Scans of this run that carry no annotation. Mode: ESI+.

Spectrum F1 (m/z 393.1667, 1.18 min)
	118.0659(2)
	132.0817(3)
	144.0815(5)
	146.0610(28)
	147.0654(3)
	159.0925(8)
	170.0600(2)
	188.0716(100)
	189.0753(11)
	205.0981(12)
	211.0580(7)

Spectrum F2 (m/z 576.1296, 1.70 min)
	174.0244(43)
	192.0347(44)
	210.0447(35)
	218.0133(85)
	236.0244(97)
	254.0341(100)
	309.0943(17)
	327.1025(40)
	345.1107(22)
	371.0932(14)
	397.0713(100)
	398.0732(25)
	415.0820(87)
	416.0854(22)

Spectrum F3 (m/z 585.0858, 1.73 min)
	174.0241(11)
	192.0339(17)
	202.0486(100)
	210.0452(9)
	218.0125(45)
	224.0296(87)
	225.0340(15)
	232.9886(9)
	236.0229(50)
	254.0324(41)
	272.0446(15)
	327.1025(11)
	397.0703(16)
	415.0796(21)

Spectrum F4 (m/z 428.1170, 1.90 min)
	114.0650(7)
	118.0882(14)
	131.0463(7)
	137.0598(10)
	144.0821(11)
	167.1093(6)
	177.0562(11)
	206.0497(100)
	207.0512(17)
	211.0039(9)
	223.0769(6)
	227.9413(8)
	239.0818(9)
	252.1591(6)

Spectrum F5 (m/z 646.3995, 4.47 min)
	158.0821(3)
	227.1443(4)
	319.2433(8)
	337.2538(32)
	338.2573(8)
	412.2858(100)
	413.2893(29)
	414.2914(5)
	415.3213(6)
	430.2961(38)
	431.3004(10)
	448.3064(11)
	449.3102(3)
	466.3166(10)

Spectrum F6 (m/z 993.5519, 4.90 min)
	255.2107(43)
	273.2226(100)
	274.2256(18)
	291.2343(29)
	328.2556(9)
	343.1934(23)
	351.2635(12)
	357.2796(28)
	431.2438(17)
	517.2186(44)
	517.2778(25)
	518.2279(14)
	519.2206(26)
	527.2855(16)

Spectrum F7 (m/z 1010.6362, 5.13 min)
	141.0190(7)
	159.0300(9)
	177.0409(16)
	199.0217(4)
	285.2592(84)
	286.2622(17)
	303.2694(17)
	341.2858(6)
	416.3173(100)
	417.3202(26)
	418.3238(4)
	514.3393(6)
	519.2941(26)
	520.2980(5)

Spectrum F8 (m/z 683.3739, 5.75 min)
	147.1199(6)
	255.2115(100)
	256.2144(19)
	273.2225(38)
	274.2224(7)
	411.2911(9)
	429.3007(10)
	430.3076(4)
	431.2450(7)
	447.3110(7)
	449.2544(43)
	450.2573(12)
	623.3393(23)
	624.3474(5)

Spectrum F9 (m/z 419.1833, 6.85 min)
	146.9814(11)
	184.9816(2)
	203.0459(5)
	221.0551(5)
	285.1006(2)
	321.1452(11)
	419.1829(100)

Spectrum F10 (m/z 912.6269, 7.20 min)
	117.0930(5)
	233.1756(3)
	912.6290(100)

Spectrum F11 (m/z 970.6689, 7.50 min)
	176.1397(5)
	216.9235(4)
	970.6686(100)

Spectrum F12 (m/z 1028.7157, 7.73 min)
	117.0922(2)
	175.1349(5)
	233.1740(2)
	1028.7145(100)

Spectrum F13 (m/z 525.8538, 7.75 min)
	117.0923(16)
	175.1334(13)
	255.1584(8)
	313.1991(14)
	331.2128(17)
	371.2422(14)
	389.2486(20)
	390.2623(6)
	429.2931(6)
	445.2737(11)
	447.2941(36)
	505.3282(11)
	506.3436(8)
	525.8538(100)

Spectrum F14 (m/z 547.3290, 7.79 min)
	263.0472(11)
	319.1110(32)
	320.1130(8)
	375.1726(100)
	376.1747(19)
	377.1767(4)
	431.1829(2)
	431.2360(34)
	432.2380(9)
	487.2968(10)
	488.2974(4)
	509.2787(11)
	510.2913(2)

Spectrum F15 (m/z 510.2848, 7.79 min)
	453.2184(52)
	510.2843(100)

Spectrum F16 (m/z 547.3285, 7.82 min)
	117.0934(3)
	263.0443(8)
	319.1109(29)
	320.1140(6)
	375.1725(100)
	376.1743(19)
	377.1711(3)
	393.1737(4)
	431.2354(41)
	432.2393(14)
	487.2939(12)
	509.2837(11)
	510.2855(4)
	530.8055(6)

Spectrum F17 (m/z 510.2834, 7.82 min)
	453.2177(50)
	454.2193(23)
	510.2855(100)

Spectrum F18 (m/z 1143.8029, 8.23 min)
	100.0854(2)
	117.0912(5)
	118.0959(2)
	157.1245(4)
	175.1361(4)
	176.1357(2)
	233.1709(2)
	1139.8356(3)
	1140.8646(3)
	1143.7943(100)

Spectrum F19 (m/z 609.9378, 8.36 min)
	108.0866(42)
	115.0760(47)
	117.0913(79)
	157.1225(50)
	175.1338(91)
	186.1263(23)
	233.1769(74)
	313.1949(32)
	331.2127(37)
	389.2513(100)
	447.2955(88)
	505.3389(34)
	506.3357(27)
	563.3759(44)

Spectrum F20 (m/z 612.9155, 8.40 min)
	117.0921(14)
	157.1051(5)
	175.1343(8)
	186.1246(6)
	233.1747(6)
	313.1975(8)
	331.2112(9)
	389.2514(24)
	447.2929(30)
	448.2975(8)
	505.3353(21)
	506.3372(6)
	563.3789(16)
	612.9157(100)

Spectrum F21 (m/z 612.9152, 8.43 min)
	117.0917(15)
	175.1339(7)
	233.1765(6)
	313.1986(9)
	331.2106(9)
	371.2431(5)
	389.2517(23)
	390.2545(6)
	447.2918(22)
	448.2975(6)
	505.3357(14)
	506.3398(7)
	563.3790(11)
	612.9150(100)

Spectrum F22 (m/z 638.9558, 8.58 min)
	108.0847(39)
	115.0778(47)
	117.0922(90)
	157.1232(19)
	175.1337(100)
	233.1761(32)
	283.2636(21)
	313.2003(28)
	331.2102(39)
	389.2515(77)
	447.2940(71)
	505.3349(74)
	563.3784(30)
	621.4138(28)

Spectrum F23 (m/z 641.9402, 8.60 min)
	117.0920(11)
	157.1218(5)
	175.1343(12)
	233.1737(5)
	313.1997(5)
	331.2072(7)
	389.2538(21)
	390.2512(5)
	447.2925(22)
	448.2984(6)
	505.3340(18)
	563.3776(11)
	621.4171(10)
	641.9374(100)

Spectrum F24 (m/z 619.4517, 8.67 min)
	289.9417(9)
	331.9548(9)
	351.9591(6)
	393.9706(21)
	413.9764(12)
	415.9754(14)
	455.9883(26)
	457.9830(6)
	475.9942(15)
	477.9917(38)
	478.9865(6)
	540.0065(100)
	541.0131(10)
	558.0180(35)

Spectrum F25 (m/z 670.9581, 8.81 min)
	117.0915(13)
	175.1332(10)
	233.1790(5)
	313.2021(6)
	331.2112(11)
	389.2523(17)
	447.2941(23)
	505.3360(13)
	506.3456(6)
	563.3758(11)
	564.3785(6)
	621.4177(7)
	622.4293(5)
	670.9594(100)

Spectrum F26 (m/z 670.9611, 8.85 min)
	117.0926(11)
	175.1344(7)
	186.1252(5)
	233.1774(4)
	313.2007(5)
	331.2101(8)
	389.2546(17)
	447.2976(19)
	448.3022(4)
	505.3389(17)
	506.3403(5)
	563.3816(12)
	621.4216(10)
	670.9594(100)

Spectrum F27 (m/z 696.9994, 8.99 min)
	99.0830(20)
	117.0905(100)
	157.1216(36)
	175.1338(67)
	186.1254(19)
	233.1758(45)
	331.2108(35)
	389.2523(70)
	447.2927(73)
	505.3360(96)
	563.3784(54)
	564.3853(29)
	621.4203(45)
	679.4604(37)

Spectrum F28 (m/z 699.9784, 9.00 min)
	117.0910(13)
	157.1045(9)
	175.1344(9)
	233.1760(6)
	331.2098(9)
	389.2543(18)
	447.2946(20)
	448.3072(4)
	505.3351(11)
	563.3747(15)
	621.4138(9)
	644.0121(13)
	679.4576(8)
	699.9776(100)

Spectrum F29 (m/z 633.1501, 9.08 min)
	223.0645(1)
	285.0114(1)
	299.0662(1)
	301.0626(1)
	355.0701(1)
	356.0696(1)
	357.0668(3)
	358.0714(1)
	361.0287(1)
	633.1503(100)

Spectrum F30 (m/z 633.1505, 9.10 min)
	283.2627(5)
	357.0751(4)
	633.1487(100)

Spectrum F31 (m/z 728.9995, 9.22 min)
	117.0918(11)
	157.1056(5)
	157.1223(4)
	175.1332(12)
	233.1758(4)
	331.2128(6)
	371.2393(4)
	389.2522(12)
	447.2921(14)
	505.3326(17)
	563.3764(12)
	621.4175(10)
	679.4607(9)
	728.9973(100)

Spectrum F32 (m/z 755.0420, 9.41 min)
	117.0910(100)
	157.1024(32)
	157.1225(56)
	175.1341(58)
	233.1761(51)
	331.2137(35)
	389.2517(71)
	447.2910(98)
	505.3331(71)
	563.3793(54)
	621.4135(56)
	622.4188(30)
	679.4575(32)
	680.4710(31)

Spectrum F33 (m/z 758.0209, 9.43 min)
	117.0916(12)
	175.1336(6)
	186.1252(5)
	233.1769(5)
	331.2112(5)
	389.2514(12)
	447.2917(16)
	448.2982(6)
	505.3347(11)
	563.3787(12)
	621.4184(10)
	679.4616(8)
	737.5025(5)
	758.0199(100)

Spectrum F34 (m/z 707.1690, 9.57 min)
	281.0534(1)
	299.0654(1)
	301.0592(1)
	355.0717(2)
	356.0696(1)
	357.0679(2)
	358.0699(1)
	359.0342(1)
	361.0326(1)
	373.1017(1)
	431.0865(1)
	644.0078(2)
	707.1688(100)

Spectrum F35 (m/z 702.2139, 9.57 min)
	223.0656(39)
	267.0011(14)
	281.0536(19)
	285.0115(31)
	299.0627(32)
	300.0643(18)
	341.0197(22)
	355.0712(100)
	356.0724(29)
	357.0698(30)
	359.0320(25)
	371.1002(23)
	429.0913(21)
	644.0131(18)

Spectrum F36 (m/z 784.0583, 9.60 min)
	108.0873(26)
	117.0901(100)
	157.1032(44)
	157.1226(40)
	175.1321(58)
	186.1276(27)
	389.2521(47)
	447.2973(78)
	505.3382(44)
	563.3775(33)
	680.4595(26)
	737.5040(39)
	781.1901(29)
	782.2042(29)

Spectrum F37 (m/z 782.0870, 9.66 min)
	99.0814(40)
	115.0757(46)
	117.0917(100)
	157.1230(46)
	175.1331(66)
	233.1746(46)
	331.2104(56)
	389.2523(89)
	447.2922(90)
	505.3342(68)
	563.3722(52)
	621.4208(73)
	679.4607(50)
	737.4996(43)

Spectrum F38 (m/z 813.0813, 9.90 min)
	108.0865(33)
	117.0912(100)
	157.1029(37)
	175.1333(35)
	186.1258(50)
	233.1777(88)
	389.2518(44)
	505.3389(55)
	506.3416(35)
	563.3802(53)
	621.4232(68)
	679.4677(70)
	737.5070(36)
	795.5295(44)

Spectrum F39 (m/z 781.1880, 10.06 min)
	223.0645(3)
	281.0547(2)
	299.0626(4)
	301.0628(2)
	355.0693(9)
	356.0723(7)
	357.0701(7)
	358.0675(2)
	359.0310(2)
	360.0276(3)
	371.0997(2)
	373.0978(3)
	431.0884(3)
	781.1868(100)

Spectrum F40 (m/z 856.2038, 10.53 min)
	281.0519(20)
	299.0666(27)
	300.0629(21)
	355.0699(75)
	356.0736(60)
	357.0701(100)
	358.0686(29)
	359.0298(24)
	359.0668(24)
	371.1028(22)
	372.1012(28)
	373.1010(25)
	431.0882(22)
	856.2067(85)

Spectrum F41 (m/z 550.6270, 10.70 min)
	355.0705(5)
	550.6310(100)

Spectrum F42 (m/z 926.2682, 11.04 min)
	223.0650(15)
	281.0533(15)
	285.0109(15)
	299.0644(25)
	341.0197(13)
	355.0710(100)
	356.0721(34)
	357.0693(23)
	359.0298(34)
	371.1021(44)
	372.1030(14)
	429.0906(27)
	430.0898(15)
	445.1233(15)

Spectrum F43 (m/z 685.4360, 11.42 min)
	685.2125(1)
	685.3195(1)
	685.4360(100)
	685.5403(1)

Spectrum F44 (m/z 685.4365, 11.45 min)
	685.4360(100)

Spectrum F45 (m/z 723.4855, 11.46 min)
	495.2634(8)
	496.2707(3)
	551.3312(11)
	552.3349(4)
	607.3923(11)
	608.3944(4)
	663.4548(8)
	664.4550(4)
	685.4368(100)
	686.4386(34)
	687.4412(4)

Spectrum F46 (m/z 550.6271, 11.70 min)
	184.9805(2)
	224.0322(2)
	298.3455(5)
	377.1561(2)
	548.6106(2)
	550.6296(100)

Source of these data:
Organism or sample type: Homo sapiens
Mass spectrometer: maXis
Study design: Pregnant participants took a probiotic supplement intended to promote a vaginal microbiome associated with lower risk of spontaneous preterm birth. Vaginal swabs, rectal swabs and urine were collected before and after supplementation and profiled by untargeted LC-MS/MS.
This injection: clinical group: pregnant; treatment: before probiotic supplement; method: C18 RP-UHPLC, positive, Bruker maXis Impact; material: urine
Dataset: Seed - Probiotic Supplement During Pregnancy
